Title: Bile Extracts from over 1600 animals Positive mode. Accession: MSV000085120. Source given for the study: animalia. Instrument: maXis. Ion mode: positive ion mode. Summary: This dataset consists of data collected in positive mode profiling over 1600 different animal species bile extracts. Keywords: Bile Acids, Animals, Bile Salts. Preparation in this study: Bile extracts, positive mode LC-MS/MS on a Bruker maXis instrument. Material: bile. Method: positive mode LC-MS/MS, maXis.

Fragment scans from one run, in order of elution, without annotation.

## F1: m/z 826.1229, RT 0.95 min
top [above 60% of base peak]: 622.030
high [25-60%]: 188.070
mid [5-25%]: 189.075, 205.099, 621.917, 623.028
low [below 5%]: 144.080, 146.063, 539.994, 624.037

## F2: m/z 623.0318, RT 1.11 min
top [above 60% of base peak]: 540.007, 623.032
high [25-60%]: 475.993, 477.988, 558.016
mid [5-25%]: 331.954, 393.969, 413.976, 415.971, 455.987

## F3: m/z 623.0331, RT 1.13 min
top [above 60% of base peak]: 540.005, 623.032
high [25-60%]: 477.987, 558.014
mid [5-25%]: 331.950, 393.968, 413.977, 415.969, 455.986, 475.992

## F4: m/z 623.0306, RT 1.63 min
top [above 60% of base peak]: 540.005, 623.031
high [25-60%]: 393.969, 477.987, 558.017
mid [5-25%]: 331.951, 413.978, 455.988, 475.993, 541.010

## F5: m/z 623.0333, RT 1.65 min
top [above 60% of base peak]: 540.007, 623.033
high [25-60%]: 475.994, 477.987, 558.014
mid [5-25%]: 351.963, 393.968, 413.976, 415.971, 455.987

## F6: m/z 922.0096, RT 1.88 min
top [above 60% of base peak]: 922.016
mid [5-25%]: 507.937

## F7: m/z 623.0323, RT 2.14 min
top [above 60% of base peak]: 540.006, 623.031
high [25-60%]: 477.991, 558.017
mid [5-25%]: 393.969, 413.978, 415.972, 455.988, 475.992, 541.009

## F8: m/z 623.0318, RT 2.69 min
top [above 60% of base peak]: 540.007, 623.032
high [25-60%]: 477.988, 558.019
mid [5-25%]: 393.969, 413.976, 415.968, 455.986, 475.992, 541.009

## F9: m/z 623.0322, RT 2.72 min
top [above 60% of base peak]: 540.006, 623.032
high [25-60%]: 477.991, 558.015
mid [5-25%]: 393.969, 413.975, 415.973, 455.984, 475.994, 541.008

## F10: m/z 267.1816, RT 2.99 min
top [above 60% of base peak]: 221.174
high [25-60%]: 151.097, 225.165, 267.182
mid [5-25%]: 124.091, 134.073, 157.064, 207.135, 207.154, 222.183

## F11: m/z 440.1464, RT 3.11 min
top [above 60% of base peak]: 255.112, 283.105
mid [5-25%]: 149.029, 227.114, 240.084, 241.102, 256.110, 266.078, 268.080, 284.098

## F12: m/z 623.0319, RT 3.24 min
top [above 60% of base peak]: 540.007, 623.032
high [25-60%]: 477.990, 558.016
mid [5-25%]: 393.968, 413.976, 415.970, 455.988, 475.991, 541.006

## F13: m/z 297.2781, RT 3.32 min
top [above 60% of base peak]: 151.126
high [25-60%]: 105.072, 107.056, 109.104, 149.116, 191.180
mid [5-25%]: 135.120, 149.135, 163.132, 247.249

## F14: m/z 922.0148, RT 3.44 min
top [above 60% of base peak]: 922.021
mid [5-25%]: 133.053, 142.938, 235.991, 303.106, 303.180, 363.247, 376.986, 504.180, 605.995

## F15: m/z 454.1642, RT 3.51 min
top [above 60% of base peak]: 255.112, 283.106
mid [5-25%]: 238.086, 240.092, 241.095, 256.117, 266.079, 268.062, 268.088, 284.110

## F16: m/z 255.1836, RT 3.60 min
top [above 60% of base peak]: 255.186
mid [5-25%]: 105.074, 112.996, 136.096, 151.121, 196.121
low [below 5%]: 164.131

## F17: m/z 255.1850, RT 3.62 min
top [above 60% of base peak]: 255.183
mid [5-25%]: 105.076, 135.054, 140.084, 151.123, 152.124, 163.104, 166.130, 176.944, 205.058

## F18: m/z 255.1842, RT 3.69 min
top [above 60% of base peak]: 255.185
mid [5-25%]: 105.072, 151.099
low [below 5%]: 112.998, 151.131, 166.112, 182.093, 239.031, 240.120

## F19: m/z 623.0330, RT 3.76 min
top [above 60% of base peak]: 540.006, 623.031
high [25-60%]: 477.989, 558.018
mid [5-25%]: 331.954, 393.970, 413.976, 455.986, 475.996, 541.009

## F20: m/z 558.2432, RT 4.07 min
top [above 60% of base peak]: 558.248
mid [5-25%]: 110.075, 123.032, 148.009, 411.252, 520.270, 522.027, 536.222, 537.245, 555.224

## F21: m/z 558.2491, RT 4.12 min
top [above 60% of base peak]: 555.252
high [25-60%]: 148.006, 337.245, 554.243, 556.245
mid [5-25%]: 157.102, 337.203, 506.239, 538.228, 556.116

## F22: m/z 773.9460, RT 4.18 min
top [above 60% of base peak]: 462.265
high [25-60%]: 463.269, 480.275, 498.287
mid [5-25%]: 337.251, 464.266, 481.279, 499.290, 516.297
low [below 5%]: 338.256

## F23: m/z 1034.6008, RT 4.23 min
top [above 60% of base peak]: 462.266
high [25-60%]: 463.269, 480.276, 498.287
mid [5-25%]: 337.251, 464.267, 481.280, 499.291, 516.297, 1031.595

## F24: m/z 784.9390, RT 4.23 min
top [above 60% of base peak]: 462.266, 538.282
high [25-60%]: 463.272, 480.278, 539.281
mid [5-25%]: 337.252, 498.287, 502.259, 520.269, 540.285

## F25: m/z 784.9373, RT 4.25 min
top [above 60% of base peak]: 462.266, 538.281
high [25-60%]: 463.267, 480.276, 539.284
mid [5-25%]: 337.252, 481.279, 498.289, 520.271, 540.282

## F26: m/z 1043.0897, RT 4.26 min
top [above 60% of base peak]: 462.267, 498.288, 538.281
high [25-60%]: 480.274, 516.298, 539.283, 1031.594, 1032.595
mid [5-25%]: 463.270, 499.292

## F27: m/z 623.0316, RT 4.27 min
top [above 60% of base peak]: 540.005, 623.031
high [25-60%]: 477.988, 558.016
mid [5-25%]: 393.969, 413.977, 415.972, 455.987, 475.993, 541.010

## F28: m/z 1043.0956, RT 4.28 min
top [above 60% of base peak]: 462.265, 480.275, 498.287, 538.281
high [25-60%]: 516.297, 539.283, 1031.593, 1032.589
mid [5-25%]: 481.279, 499.292

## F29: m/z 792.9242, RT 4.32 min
top [above 60% of base peak]: 462.266, 538.284
high [25-60%]: 480.277
mid [5-25%]: 337.253, 463.270, 481.279, 498.283, 520.267, 539.279, 560.258

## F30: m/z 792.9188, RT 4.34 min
top [above 60% of base peak]: 462.265, 538.283
high [25-60%]: 463.272
mid [5-25%]: 337.252, 480.284, 498.291, 502.260, 520.271, 539.283, 560.254

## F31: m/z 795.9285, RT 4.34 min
top [above 60% of base peak]: 462.269, 538.280
high [25-60%]: 463.275, 480.274, 520.268, 539.279, 560.264
mid [5-25%]: 337.248, 464.259, 498.283

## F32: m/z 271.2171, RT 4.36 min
top [above 60% of base peak]: 271.214
high [25-60%]: 105.072, 201.139
mid [5-25%]: 100.076, 106.074, 145.120, 149.136, 202.135, 210.105, 238.105

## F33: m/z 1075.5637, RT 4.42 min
top [above 60% of base peak]: 560.262
high [25-60%]: 538.282
mid [5-25%]: 462.272, 498.277, 499.293, 520.267, 538.217, 539.282, 561.266, 562.260

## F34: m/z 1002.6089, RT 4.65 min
top [above 60% of base peak]: 464.281
high [25-60%]: 465.284
mid [5-25%]: 466.283, 482.291
low [below 5%]: 339.266, 483.296, 500.302

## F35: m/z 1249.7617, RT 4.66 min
top [above 60% of base peak]: 464.282, 482.292
high [25-60%]: 465.283, 500.303, 999.605, 1000.609
mid [5-25%]: 466.281, 483.293, 501.301, 1001.603

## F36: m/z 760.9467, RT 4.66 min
top [above 60% of base peak]: 464.280, 522.286
high [25-60%]: 465.287, 486.264
mid [5-25%]: 466.284, 482.295, 487.268, 504.276, 505.277, 523.290

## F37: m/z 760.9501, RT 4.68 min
top [above 60% of base peak]: 464.282
high [25-60%]: 465.281, 486.264, 504.278, 522.283
mid [5-25%]: 466.282, 482.291, 487.266, 505.275, 523.286

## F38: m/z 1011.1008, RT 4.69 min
top [above 60% of base peak]: 464.282, 522.285
high [25-60%]: 465.283, 482.293, 523.287
mid [5-25%]: 483.290, 500.304, 504.284, 524.288, 999.609

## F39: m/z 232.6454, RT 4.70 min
top [above 60% of base peak]: 126.025
high [25-60%]: 145.105, 147.120, 161.131
mid [5-25%]: 105.073, 109.104, 119.088, 131.087, 157.104, 173.133

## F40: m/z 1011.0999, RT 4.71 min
top [above 60% of base peak]: 464.282, 522.285
high [25-60%]: 465.288, 482.292, 523.284
mid [5-25%]: 462.264, 466.291, 483.293, 500.300, 504.275

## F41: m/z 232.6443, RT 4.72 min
top [above 60% of base peak]: 126.026
mid [5-25%]: 105.072, 108.017, 131.083, 145.096, 159.119, 161.136, 173.134, 177.125, 187.150

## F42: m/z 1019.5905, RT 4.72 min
top [above 60% of base peak]: 522.286
high [25-60%]: 464.281, 523.289
mid [5-25%]: 462.261, 465.286, 482.293, 500.304, 504.274, 524.293, 544.266

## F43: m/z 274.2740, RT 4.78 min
top [above 60% of base peak]: 119.082, 137.101, 145.076, 183.122, 195.145, 230.248, 256.254
high [25-60%]: 135.083, 149.116, 166.076

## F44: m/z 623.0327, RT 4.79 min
top [above 60% of base peak]: 540.007, 623.032
high [25-60%]: 393.968, 477.989, 558.019
mid [5-25%]: 331.953, 413.977, 415.974, 455.986, 475.989

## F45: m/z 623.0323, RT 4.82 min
top [above 60% of base peak]: 540.005, 623.032
high [25-60%]: 477.991, 558.015
mid [5-25%]: 393.970, 413.977, 415.971, 455.984, 475.993, 541.009

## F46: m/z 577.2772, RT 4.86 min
top [above 60% of base peak]: 577.276
high [25-60%]: 148.008, 504.315, 526.291
mid [5-25%]: 142.941, 379.303, 505.319, 538.242, 544.293, 562.314

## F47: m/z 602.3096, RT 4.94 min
top [above 60% of base peak]: 602.309
mid [5-25%]: 355.266, 431.276, 600.294
low [below 5%]: 120.094, 227.179, 351.306, 369.309, 431.243, 566.303

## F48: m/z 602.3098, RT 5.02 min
top [above 60% of base peak]: 602.313
mid [5-25%]: 544.282, 599.291, 600.293
low [below 5%]: 107.091, 140.064, 545.283, 566.278, 578.276, 596.293

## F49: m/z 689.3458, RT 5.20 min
top [above 60% of base peak]: 464.282
high [25-60%]: 146.062, 190.048, 208.062, 339.271
mid [5-25%]: 126.028, 161.130, 201.166, 215.182, 465.283

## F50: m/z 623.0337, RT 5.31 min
top [above 60% of base peak]: 540.006, 623.032
high [25-60%]: 393.970, 477.987, 558.020
mid [5-25%]: 331.952, 413.975, 415.973, 455.991, 475.993

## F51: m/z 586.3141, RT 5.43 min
top [above 60% of base peak]: 586.313
low [below 5%]: 140.072, 145.091, 215.176, 532.359, 557.959, 558.015, 568.307, 580.288, 584.290

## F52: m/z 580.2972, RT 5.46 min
top [above 60% of base peak]: 580.299
mid [5-25%]: 135.004, 149.012, 526.306, 538.237, 544.095, 544.246, 562.227, 562.296, 563.247

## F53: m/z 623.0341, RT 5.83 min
top [above 60% of base peak]: 540.005, 623.032
high [25-60%]: 477.989, 558.017
mid [5-25%]: 393.971, 413.976, 415.969, 455.985, 475.992, 541.012

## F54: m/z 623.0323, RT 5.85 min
top [above 60% of base peak]: 540.006, 623.032
high [25-60%]: 393.969, 475.990, 477.989, 558.018
mid [5-25%]: 413.977, 415.974, 455.985, 541.012

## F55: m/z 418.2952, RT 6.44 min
top [above 60% of base peak]: 136.078, 165.055
high [25-60%]: 182.087
mid [5-25%]: 104.073, 119.052, 123.046, 137.066, 147.049, 166.044, 219.207

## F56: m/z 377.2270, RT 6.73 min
top [above 60% of base peak]: 307.310, 377.223
high [25-60%]: 111.115, 140.146, 166.091, 300.184, 308.310, 309.183, 348.153, 375.342

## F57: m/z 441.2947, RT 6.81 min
top [above 60% of base peak]: 441.299
mid [5-25%]: 201.171, 205.075
low [below 5%]: 204.071, 266.925

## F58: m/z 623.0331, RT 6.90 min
top [above 60% of base peak]: 540.006, 623.033
high [25-60%]: 477.991, 558.013
mid [5-25%]: 393.970, 413.974, 415.975, 455.986, 475.994, 541.012

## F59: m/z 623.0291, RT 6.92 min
top [above 60% of base peak]: 540.006, 623.033
high [25-60%]: 393.968, 475.994, 477.989, 558.017
mid [5-25%]: 413.974, 415.975, 455.986, 541.004

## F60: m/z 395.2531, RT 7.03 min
top [above 60% of base peak]: 395.249
mid [5-25%]: 122.078, 129.074, 131.082, 135.080, 138.068, 142.077, 311.155, 325.355, 393.317

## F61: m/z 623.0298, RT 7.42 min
top [above 60% of base peak]: 540.004, 623.034
high [25-60%]: 477.990, 558.013
mid [5-25%]: 393.969, 413.975, 415.966, 455.979, 475.994, 541.004

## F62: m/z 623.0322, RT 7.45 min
top [above 60% of base peak]: 540.006, 623.031
high [25-60%]: 455.982, 477.991, 558.007
mid [5-25%]: 331.954, 393.968, 413.981, 415.972, 475.990

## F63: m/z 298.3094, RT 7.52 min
top [above 60% of base peak]: 298.307
high [25-60%]: 228.231
mid [5-25%]: 95.088, 137.129, 228.193, 229.233, 257.244, 275.260
low [below 5%]: 125.102, 173.134

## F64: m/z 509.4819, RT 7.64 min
top [above 60% of base peak]: 509.480
mid [5-25%]: 256.264, 264.263, 283.264
low [below 5%]: 105.072, 142.027, 262.249, 395.805, 439.407, 507.472

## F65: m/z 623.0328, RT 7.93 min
top [above 60% of base peak]: 540.006, 623.033
high [25-60%]: 393.969, 475.994, 477.989, 558.017
mid [5-25%]: 331.951, 413.974, 415.967, 455.983

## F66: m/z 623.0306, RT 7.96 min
top [above 60% of base peak]: 540.005, 623.029
high [25-60%]: 393.972, 477.989, 558.014
mid [5-25%]: 331.953, 413.976, 455.978, 475.988, 540.997

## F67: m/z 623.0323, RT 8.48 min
top [above 60% of base peak]: 540.003, 623.034
high [25-60%]: 393.971, 477.986, 558.020
mid [5-25%]: 331.956, 351.953, 415.976, 455.987, 475.984

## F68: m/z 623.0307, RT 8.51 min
top [above 60% of base peak]: 540.005, 623.031
high [25-60%]: 475.990, 477.988, 558.021
mid [5-25%]: 289.940, 393.967, 413.970, 415.966, 455.988

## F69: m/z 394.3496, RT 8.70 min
top [above 60% of base peak]: 184.073
high [25-60%]: 236.236
mid [5-25%]: 158.961, 176.980, 184.889, 264.231, 295.153, 323.261

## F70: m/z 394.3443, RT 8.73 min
top [above 60% of base peak]: 394.344
mid [5-25%]: 134.098, 184.075
low [below 5%]: 130.163, 135.102, 158.967, 264.278, 322.253, 323.260, 336.249

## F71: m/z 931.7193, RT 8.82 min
top [above 60% of base peak]: 485.356
high [25-60%]: 486.359
mid [5-25%]: 216.916, 226.953, 487.374
low [below 5%]: 158.965, 200.944, 469.332, 469.367, 485.226

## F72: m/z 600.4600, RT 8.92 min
top [above 60% of base peak]: 532.468
high [25-60%]: 533.463
mid [5-25%]: 184.892, 200.956, 226.952, 532.381, 534.472
low [below 5%]: 158.962, 532.318, 597.616

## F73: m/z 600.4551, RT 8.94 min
top [above 60% of base peak]: 532.471
high [25-60%]: 200.953, 533.470
mid [5-25%]: 135.007, 158.966, 190.934, 226.949, 534.494
low [below 5%]: 336.902, 340.368

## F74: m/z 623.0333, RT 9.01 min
top [above 60% of base peak]: 540.008, 623.034
high [25-60%]: 216.926, 226.953, 475.998, 477.986, 558.018
mid [5-25%]: 413.978, 415.968, 541.011

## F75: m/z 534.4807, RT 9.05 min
top [above 60% of base peak]: 534.485
high [25-60%]: 532.468
mid [5-25%]: 135.002, 162.055, 184.889, 200.947, 262.251, 264.264, 282.222, 318.788

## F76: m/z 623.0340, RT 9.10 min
top [above 60% of base peak]: 540.002, 623.029
high [25-60%]: 216.924, 226.955, 477.993, 558.017
mid [5-25%]: 393.964, 455.993, 475.983, 477.955

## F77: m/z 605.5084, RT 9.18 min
top [above 60% of base peak]: 605.509
high [25-60%]: 323.251
mid [5-25%]: 200.950, 324.255
low [below 5%]: 158.955, 226.951, 325.271, 336.920, 602.642, 603.486

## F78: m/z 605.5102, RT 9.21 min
top [above 60% of base peak]: 323.252, 605.509
mid [5-25%]: 200.946, 324.253
low [below 5%]: 132.994, 158.963, 216.929, 226.958, 302.947, 336.934

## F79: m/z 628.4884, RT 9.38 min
top [above 60% of base peak]: 560.493
high [25-60%]: 561.506
mid [5-25%]: 216.923, 218.918, 226.949, 560.347, 560.403, 562.505
low [below 5%]: 158.961, 200.940

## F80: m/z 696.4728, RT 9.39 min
top [above 60% of base peak]: 560.495
high [25-60%]: 226.950, 561.505
mid [5-25%]: 158.967, 200.955, 354.895, 430.898, 560.427, 562.506, 693.514

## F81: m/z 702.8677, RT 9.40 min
top [above 60% of base peak]: 226.951
high [25-60%]: 158.964
mid [5-25%]: 184.882, 200.958, 216.922, 227.953, 294.942, 362.932, 569.366
low [below 5%]: 699.353

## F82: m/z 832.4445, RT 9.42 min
top [above 60% of base peak]: 226.953
high [25-60%]: 158.964
mid [5-25%]: 200.954, 216.924, 352.886, 354.897, 362.927, 420.872, 560.493, 561.502

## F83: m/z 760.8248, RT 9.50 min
top [above 60% of base peak]: 226.950
high [25-60%]: 216.923
mid [5-25%]: 158.966, 184.079, 218.914, 219.029, 352.897, 354.863, 362.914, 420.880

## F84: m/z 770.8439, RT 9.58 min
top [above 60% of base peak]: 226.953
high [25-60%]: 158.966
mid [5-25%]: 227.956, 243.942, 362.926
low [below 5%]: 135.003, 216.926, 294.924, 430.881, 657.495

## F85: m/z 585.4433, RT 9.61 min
top [above 60% of base peak]: 585.451
mid [5-25%]: 158.965, 184.887, 226.955, 243.939, 244.978, 247.089, 310.905, 529.375, 530.355

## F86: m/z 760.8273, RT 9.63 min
top [above 60% of base peak]: 226.951, 555.431
high [25-60%]: 216.921, 218.920, 327.227
mid [5-25%]: 158.967, 184.074, 200.948, 420.894, 556.423

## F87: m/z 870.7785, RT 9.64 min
top [above 60% of base peak]: 226.952
high [25-60%]: 158.965
mid [5-25%]: 200.923, 218.917, 228.930, 270.981, 294.937, 352.897, 362.924, 533.439

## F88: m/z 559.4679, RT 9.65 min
top [above 60% of base peak]: 559.460
high [25-60%]: 158.965, 216.920, 226.953
mid [5-25%]: 165.090, 218.920, 274.184, 305.244, 327.232, 328.227

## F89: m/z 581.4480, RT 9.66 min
top [above 60% of base peak]: 299.195, 327.224
high [25-60%]: 581.443
mid [5-25%]: 158.966, 226.956, 300.190, 328.231
low [below 5%]: 211.018, 301.160, 301.178

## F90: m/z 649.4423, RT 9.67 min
top [above 60% of base peak]: 299.192, 327.225, 581.448
mid [5-25%]: 158.961, 226.948, 300.196, 328.228, 581.356, 582.378, 582.444

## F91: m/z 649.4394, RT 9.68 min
top [above 60% of base peak]: 299.196, 327.228, 581.453
high [25-60%]: 226.953, 581.418, 582.455
mid [5-25%]: 158.968, 176.065, 328.233, 581.373

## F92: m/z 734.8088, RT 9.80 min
top [above 60% of base peak]: 226.950
high [25-60%]: 495.265
mid [5-25%]: 158.963, 200.944, 216.916, 227.954, 294.942, 362.917, 607.406, 663.441

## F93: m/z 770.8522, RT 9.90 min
top [above 60% of base peak]: 226.951
mid [5-25%]: 158.967, 200.951, 227.954, 294.938, 362.927, 430.914
low [below 5%]: 216.913, 227.938, 498.907

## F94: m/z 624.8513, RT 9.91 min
top [above 60% of base peak]: 622.025
high [25-60%]: 216.924, 226.951
mid [5-25%]: 158.966, 200.950, 218.918, 455.992, 540.024, 621.919, 623.024

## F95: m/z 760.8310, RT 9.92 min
top [above 60% of base peak]: 226.953
high [25-60%]: 216.920
mid [5-25%]: 158.951, 158.969, 200.950, 218.920, 226.890, 294.948, 336.933, 352.896

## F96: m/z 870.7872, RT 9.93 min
top [above 60% of base peak]: 226.951
high [25-60%]: 200.952
mid [5-25%]: 135.004, 158.959, 216.915, 226.915, 227.943, 294.938, 362.923, 430.907

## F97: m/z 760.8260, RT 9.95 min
top [above 60% of base peak]: 226.953
high [25-60%]: 216.924
mid [5-25%]: 158.947, 158.969, 184.075, 200.952, 294.928, 352.877, 352.903, 362.935

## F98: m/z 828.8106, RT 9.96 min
top [above 60% of base peak]: 226.952
high [25-60%]: 216.924
mid [5-25%]: 158.968, 184.068, 200.953, 352.892, 354.888, 362.909, 362.935, 420.868

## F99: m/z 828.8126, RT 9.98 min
top [above 60% of base peak]: 226.953
high [25-60%]: 216.923
mid [5-25%]: 158.968, 216.891, 218.919, 270.982, 294.932, 352.903, 362.921, 420.891

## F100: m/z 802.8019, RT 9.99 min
top [above 60% of base peak]: 226.952
mid [5-25%]: 158.967, 200.953, 270.976, 324.894, 336.918, 362.917, 404.930, 431.301, 542.240

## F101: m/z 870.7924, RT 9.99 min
top [above 60% of base peak]: 226.954
mid [5-25%]: 135.004, 158.964, 200.955, 216.923, 294.939, 362.928, 430.907, 596.455, 799.487

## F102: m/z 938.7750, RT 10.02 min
top [above 60% of base peak]: 226.951
high [25-60%]: 362.925
mid [5-25%]: 158.965, 200.947, 270.978, 294.938, 430.916, 460.877, 498.893, 936.620

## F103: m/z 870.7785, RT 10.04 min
top [above 60% of base peak]: 226.950
high [25-60%]: 158.967
mid [5-25%]: 200.946, 216.915, 226.914, 294.931, 336.932, 362.929, 430.870, 804.479

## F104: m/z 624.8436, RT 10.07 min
top [above 60% of base peak]: 622.031
high [25-60%]: 216.923, 226.953, 621.971
mid [5-25%]: 158.969, 200.954, 455.987, 540.006, 558.032, 623.033

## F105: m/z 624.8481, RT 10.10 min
top [above 60% of base peak]: 622.026
high [25-60%]: 216.925, 226.952, 623.037
mid [5-25%]: 158.965, 200.951, 218.924, 415.974, 540.016, 621.923

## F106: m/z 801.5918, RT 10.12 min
top [above 60% of base peak]: 226.953
mid [5-25%]: 216.922, 294.936, 352.896, 362.931, 392.884, 430.912, 595.453, 609.484, 666.583

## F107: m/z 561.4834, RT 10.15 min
top [above 60% of base peak]: 561.477
high [25-60%]: 559.523
mid [5-25%]: 156.989, 158.965, 226.949, 279.229, 305.244, 394.062, 559.096, 559.442

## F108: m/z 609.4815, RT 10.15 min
top [above 60% of base peak]: 327.225
mid [5-25%]: 200.951, 328.229, 609.473
low [below 5%]: 135.003, 158.971, 226.955, 270.984, 329.229

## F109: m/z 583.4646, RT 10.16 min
top [above 60% of base peak]: 301.208, 327.225
high [25-60%]: 583.472
mid [5-25%]: 226.944, 302.215, 328.221
low [below 5%]: 200.955, 303.220, 329.218, 329.246

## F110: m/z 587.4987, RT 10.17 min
top [above 60% of base peak]: 587.499
high [25-60%]: 327.222, 328.231
mid [5-25%]: 200.955, 244.960, 301.196, 302.215, 305.246, 584.424, 585.478

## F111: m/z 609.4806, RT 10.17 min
top [above 60% of base peak]: 327.223
mid [5-25%]: 135.007, 200.953, 328.229, 609.474
low [below 5%]: 158.970, 226.949, 270.985, 329.214

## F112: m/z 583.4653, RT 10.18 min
top [above 60% of base peak]: 327.227
high [25-60%]: 301.209, 327.194, 583.468
mid [5-25%]: 158.968, 226.950, 299.197, 302.212, 328.227, 329.228

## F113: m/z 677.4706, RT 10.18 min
top [above 60% of base peak]: 327.224
high [25-60%]: 200.953, 609.472
mid [5-25%]: 226.947, 270.980, 328.226, 336.932, 610.487
low [below 5%]: 135.010, 609.374

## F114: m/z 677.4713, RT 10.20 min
top [above 60% of base peak]: 327.225
high [25-60%]: 200.954, 609.481
mid [5-25%]: 135.003, 158.966, 226.954, 270.983, 328.228, 609.438, 610.491

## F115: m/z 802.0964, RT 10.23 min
top [above 60% of base peak]: 226.951
mid [5-25%]: 158.961, 216.925, 218.924, 270.963, 294.940, 362.920, 430.910, 462.840, 609.489

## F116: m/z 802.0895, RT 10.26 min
top [above 60% of base peak]: 226.952
high [25-60%]: 294.940, 362.924
mid [5-25%]: 158.966, 200.950, 270.981, 430.910, 446.892, 460.867, 498.904

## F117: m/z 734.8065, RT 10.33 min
top [above 60% of base peak]: 226.951
high [25-60%]: 158.963
mid [5-25%]: 200.953, 216.931, 226.903, 228.951, 270.979, 294.935, 324.894, 430.918

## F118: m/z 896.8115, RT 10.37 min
top [above 60% of base peak]: 226.951
mid [5-25%]: 158.964, 200.950, 216.927, 294.944, 336.925, 352.889, 362.913, 420.874, 430.910
